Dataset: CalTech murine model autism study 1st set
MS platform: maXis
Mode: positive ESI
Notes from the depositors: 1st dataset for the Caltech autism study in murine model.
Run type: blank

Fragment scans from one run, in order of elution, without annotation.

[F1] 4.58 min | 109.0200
S > 40 %: 77.0212 79.0188 86.0044 87.0023 95.0109 99.0060 104.0132 109.0221
M 10–40 %: 105.8531

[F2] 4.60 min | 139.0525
S > 40 %: 79.0208 116.0061 125.0103
M 10–40 %: 117.0052
W ≤ 10 %: 80.0264 91.0217 95.0093 104.0158 105.9645 107.0025 107.9972 109.9895 115.0254 121.0382 126.9392 127.0535 137.0197

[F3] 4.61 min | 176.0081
S > 40 %: 146.0065
M 10–40 %: 116.0040 125.0117 137.0013 147.0057 155.0104
W ≤ 10 %: 107.0025 107.9955 126.0107 146.1331 148.0013 155.0410 156.0593 167.0215

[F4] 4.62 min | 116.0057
S > 40 %: 116.0059
M 10–40 %: 74.9413
W ≤ 10 %: 83.9532 98.0575 99.0404

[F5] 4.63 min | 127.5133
S > 40 %: 116.0053 117.0042 125.0111
M 10–40 %: 123.9926 126.0100
W ≤ 10 %: 104.0156 106.0049 107.9998 115.9139

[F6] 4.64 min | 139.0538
S > 40 %: 79.0222 116.0058 125.0096
M 10–40 %: 107.0000 117.0024 126.0096 128.0130
W ≤ 10 %: 79.0620 80.0249 107.0198 116.9718 118.0061 127.0023 129.0399 136.0111 139.0565

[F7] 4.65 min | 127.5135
S > 40 %: 116.0056 117.0057 125.0108
M 10–40 %: 124.9915
W ≤ 10 %: 86.0051 92.0481 97.9951 99.0628 106.0172 107.9952 111.8519 112.9579 115.9751 116.0937 116.9679 119.0218 123.9902 126.0068

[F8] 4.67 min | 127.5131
S > 40 %: 116.0043 117.0059 125.0101
M 10–40 %: 123.9902 124.9815 126.0120
W ≤ 10 %: 79.0210 84.9654 86.9646 107.0050 110.0633 120.9814 124.0741

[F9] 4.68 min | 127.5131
S > 40 %: 116.0055 117.0050 125.0105
W ≤ 10 %: 81.0689 93.0358 96.0031 104.0097 116.0718 116.0938 116.9763 117.9620 123.9916 126.0034

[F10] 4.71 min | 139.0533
S > 40 %: 79.0221 116.0050 125.0113
M 10–40 %: 117.0079 126.0063 128.0153
W ≤ 10 %: 80.0239 95.0489 95.0918 97.9961 107.0010 107.9749 116.9688 120.0433 125.0845 127.1299 129.0091 131.9836 134.0158 139.0559

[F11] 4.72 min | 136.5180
S > 40 %: 116.0054 125.0106
M 10–40 %: 79.0179 107.0022 126.0113
W ≤ 10 %: 95.0083 118.1447 125.0824 134.0129

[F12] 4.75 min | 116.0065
S > 40 %: 116.0065
M 10–40 %: 95.0096 98.0964 104.0167 108.0012
W ≤ 10 %: 98.0789

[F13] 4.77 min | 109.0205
S > 40 %: 86.0039 95.0100 98.0137
M 10–40 %: 76.9977 87.0054 89.9597 96.0108 98.1152 99.0077 109.0177

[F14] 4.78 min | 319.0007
S > 40 %: 180.9835 198.9928 240.9865
M 10–40 %: 134.9768 162.9702 181.9780 241.9883 258.9968
W ≤ 10 %: 79.0245 87.0727 129.1352 165.9611 167.1078 167.9563 178.9316 179.0222 200.9745 232.1519 238.9468 247.0932 259.9916 287.0994

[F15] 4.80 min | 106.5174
S > 40 %: 86.0034 97.4868

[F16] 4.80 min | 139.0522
S > 40 %: 79.0207 116.0062 125.0105
W ≤ 10 %: 81.0127 95.9292 96.0213 97.9954 99.9916 107.0046 107.9964 108.0193 110.0358 116.1219 117.0005 118.0020 118.0221 125.1522 126.0110 128.0161 129.0075 129.0277 134.0063

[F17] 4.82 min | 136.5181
S > 40 %: 116.0066 125.0096
M 10–40 %: 79.0249 123.9925
W ≤ 10 %: 108.0906 117.0019 117.9722 118.0924 121.0376 124.9379 125.1216 126.0081

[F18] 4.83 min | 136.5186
S > 40 %: 116.0055 125.0110
M 10–40 %: 79.0210
W ≤ 10 %: 95.0131 107.0027 117.1147 125.0451 128.0103 130.0856 132.0094 134.0184

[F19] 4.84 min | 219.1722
S > 40 %: 219.1761
M 10–40 %: 196.9550
W ≤ 10 %: 105.0409 130.0233 135.9834 139.1081 142.9790 146.1079 152.9651 158.0062 159.1397 177.0158 195.8915 196.0045 197.9568 203.1413 204.1461 209.0727 214.0148

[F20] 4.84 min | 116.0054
S > 40 %: 116.0056
M 10–40 %: 79.0229 107.0017
W ≤ 10 %: 97.9949

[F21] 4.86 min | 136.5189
S > 40 %: 116.0056 125.0101
M 10–40 %: 107.0025
W ≤ 10 %: 79.0239 115.8452 116.0787 116.1217 117.0018 125.1600

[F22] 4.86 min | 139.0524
S > 40 %: 79.0210 116.0066 125.0097
M 10–40 %: 117.0034 126.0088
W ≤ 10 %: 95.0075 97.9947 106.9994 107.9876 111.9594 116.0736 119.9558 120.0034 124.0312 125.1381 126.9872 128.0054 134.0161 136.0052

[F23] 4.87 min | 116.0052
S > 40 %: 116.0067
M 10–40 %: 88.9404 110.9384
W ≤ 10 %: 97.0776 100.9443 103.9405

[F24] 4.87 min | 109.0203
S > 40 %: 86.0047 86.9999 104.0140 107.0187
M 10–40 %: 76.9984 85.9867 105.0109 107.1269 109.0220

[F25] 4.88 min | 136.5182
S > 40 %: 116.0053 125.0107
M 10–40 %: 79.0220 95.1069 113.0282 118.0678 123.9898 134.0192
W ≤ 10 %: 132.9998 134.9166

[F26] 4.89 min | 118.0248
S > 40 %: 116.0057
M 10–40 %: 78.0113 86.0056 106.0185 107.0189 115.0279

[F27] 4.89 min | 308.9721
S > 40 %: 170.9584 188.9634 248.9679
M 10–40 %: 118.0925 121.9520 147.1011 150.0634 155.9295 179.0706 180.9839 190.9609 206.9788 214.0788 214.8657 214.9809 230.9596 250.9595 257.9825 274.0896 285.0754 292.1055 308.9734

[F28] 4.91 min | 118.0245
S > 40 %: 116.0037
M 10–40 %: 95.0013 95.0104 103.8486 104.0152 105.9991 106.9903 115.0271

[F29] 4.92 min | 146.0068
S > 40 %: 146.0074
M 10–40 %: 116.0084 123.9939 125.0103
W ≤ 10 %: 94.0405 104.0135 111.0785 111.1144 114.9878 116.1019 119.1355 121.9684 122.0331 122.9984 126.8666 138.0002

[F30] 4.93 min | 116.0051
S > 40 %: 116.0021
M 10–40 %: 90.0275 95.0089 104.0164 105.9991 106.9969

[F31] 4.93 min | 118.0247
S > 40 %: 116.0052
M 10–40 %: 79.0211 86.0054 95.0097 108.0117 109.0199 115.0266
W ≤ 10 %: 113.0217 115.9820

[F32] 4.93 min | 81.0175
S > 40 %: 81.0178
M 10–40 %: 79.0194

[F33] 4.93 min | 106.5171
S > 40 %: 95.0072 97.9964 98.5093 104.0165

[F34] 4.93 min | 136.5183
S > 40 %: 116.0056 125.0105
M 10–40 %: 79.0213 107.0000
W ≤ 10 %: 95.0088 107.0848 117.0053 117.9361 123.9911 126.0025 133.9962

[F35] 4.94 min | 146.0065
S > 40 %: 146.0070
M 10–40 %: 116.0047 125.0094
W ≤ 10 %: 84.9628 107.0012 115.9823 116.9050 117.0055 121.9643 122.9949 123.9920 124.9881 126.0059 134.0112 136.0146 137.0043 137.9611 138.0060 138.1833 141.9209

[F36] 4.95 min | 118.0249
S > 40 %: 106.9943 116.0082
M 10–40 %: 79.0235 109.0175 113.9660

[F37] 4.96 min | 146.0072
S > 40 %: 146.0070
M 10–40 %: 116.0048 125.0098
W ≤ 10 %: 117.0034 121.9509 123.0140 123.9618 123.9898 124.8860 126.9214 126.9555 128.9542 131.9609 135.0425 137.0009

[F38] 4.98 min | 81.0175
S > 40 %: 81.0175
M 10–40 %: 76.5167

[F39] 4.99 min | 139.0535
S > 40 %: 79.0214 116.0037 125.0094
M 10–40 %: 86.0037 107.0013 126.0077
W ≤ 10 %: 108.0177 116.8408 116.9832 117.0022 117.9893 118.0086 128.0054 132.9581 137.0072

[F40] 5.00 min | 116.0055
S > 40 %: 116.0073
M 10–40 %: 87.0065
W ≤ 10 %: 102.0671 104.0149 107.0003

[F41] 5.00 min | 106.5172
S > 40 %: 79.0432 92.0185 95.9487

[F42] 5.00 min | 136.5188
S > 40 %: 116.0061 125.0111
M 10–40 %: 117.0049
W ≤ 10 %: 74.9778 79.0149 97.0442 115.9514 134.0313

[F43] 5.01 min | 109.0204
S > 40 %: 86.0060 87.0047 95.0108 96.0082 107.0225
M 10–40 %: 77.0036 89.0081 90.9399 90.9651 97.0093 99.9985 106.8976

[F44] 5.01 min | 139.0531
S > 40 %: 79.0210 116.0051 125.0112
M 10–40 %: 126.0084
W ≤ 10 %: 79.0744 80.0295 86.0053 88.9131 96.9935 97.9972 106.9993 107.9977 111.9653 117.0045 118.9954 122.0614 127.0019 127.0442 139.0551

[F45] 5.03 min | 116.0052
S > 40 %: 116.0043
M 10–40 %: 115.0972 116.0732
W ≤ 10 %: 116.1269

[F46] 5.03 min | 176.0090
S > 40 %: 146.0074
M 10–40 %: 116.0055 125.0090
W ≤ 10 %: 101.0975 107.0008 117.0041 126.0067 136.9978 138.0514 139.1141 145.8636 146.8987 147.0029 147.0884 153.9342 155.0102 157.1182 176.0112

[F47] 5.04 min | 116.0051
S > 40 %: 116.0047
W ≤ 10 %: 79.0267 91.9572 92.0696 97.0664 106.9990 107.9781

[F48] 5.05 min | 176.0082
S > 40 %: 146.0065
M 10–40 %: 116.0051 125.0090
W ≤ 10 %: 100.0747 106.9995 117.0075 118.0007 137.0018 137.0888 138.0018 147.0051 154.9807 155.0120

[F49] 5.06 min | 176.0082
S > 40 %: 146.0067
M 10–40 %: 116.0060 125.0103
W ≤ 10 %: 136.9823 137.0024 147.0064 148.0059 155.0092 157.1222 176.0102

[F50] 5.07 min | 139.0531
S > 40 %: 79.0224 116.0055 125.0110
M 10–40 %: 117.0060 126.0071
W ≤ 10 %: 97.0301 104.0142 106.0264 107.9948 114.9994 116.0902 128.0115 134.0151

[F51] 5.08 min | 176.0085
S > 40 %: 146.0064
M 10–40 %: 116.0029 125.0126
W ≤ 10 %: 137.0022 147.0051

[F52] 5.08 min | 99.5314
S > 40 %: 95.0109
M 10–40 %: 86.0055 88.0240 93.0050 96.0094

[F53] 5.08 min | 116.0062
S > 40 %: 116.0052
M 10–40 %: 76.9998 95.1313
W ≤ 10 %: 106.9918

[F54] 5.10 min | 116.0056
S > 40 %: 116.0047
M 10–40 %: 106.9983
W ≤ 10 %: 88.0766

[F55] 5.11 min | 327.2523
S > 40 %: 327.2483
M 10–40 %: 77.0048 133.0865 165.0191 176.9619 224.9439 268.0349 283.2563 308.1986 310.3102 325.2057 325.2643
W ≤ 10 %: 121.1026 139.1092 153.9736 154.9900 169.9133 172.1382 226.9103 247.0525 285.2760 296.2259

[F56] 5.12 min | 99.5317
S > 40 %: 97.0301
M 10–40 %: 87.0015 93.0579 95.0091 95.9987 96.0127

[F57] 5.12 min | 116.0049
S > 40 %: 116.0071
M 10–40 %: 92.9492 98.0543 102.0296 105.9995

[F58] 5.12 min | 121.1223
S > 40 %: 118.0256
M 10–40 %: 79.0217 79.0779 87.0077 95.0104 98.0116 100.0179 103.0933 103.1093 104.0122 109.0212 110.0146 121.1195
W ≤ 10 %: 78.9305 88.9274 97.9892 106.9433 119.0121

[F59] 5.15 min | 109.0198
S > 40 %: 79.0196 87.0038 95.0080 99.0099 104.0146
M 10–40 %: 99.9484

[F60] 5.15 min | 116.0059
S > 40 %: 116.0048
W ≤ 10 %: 93.0339
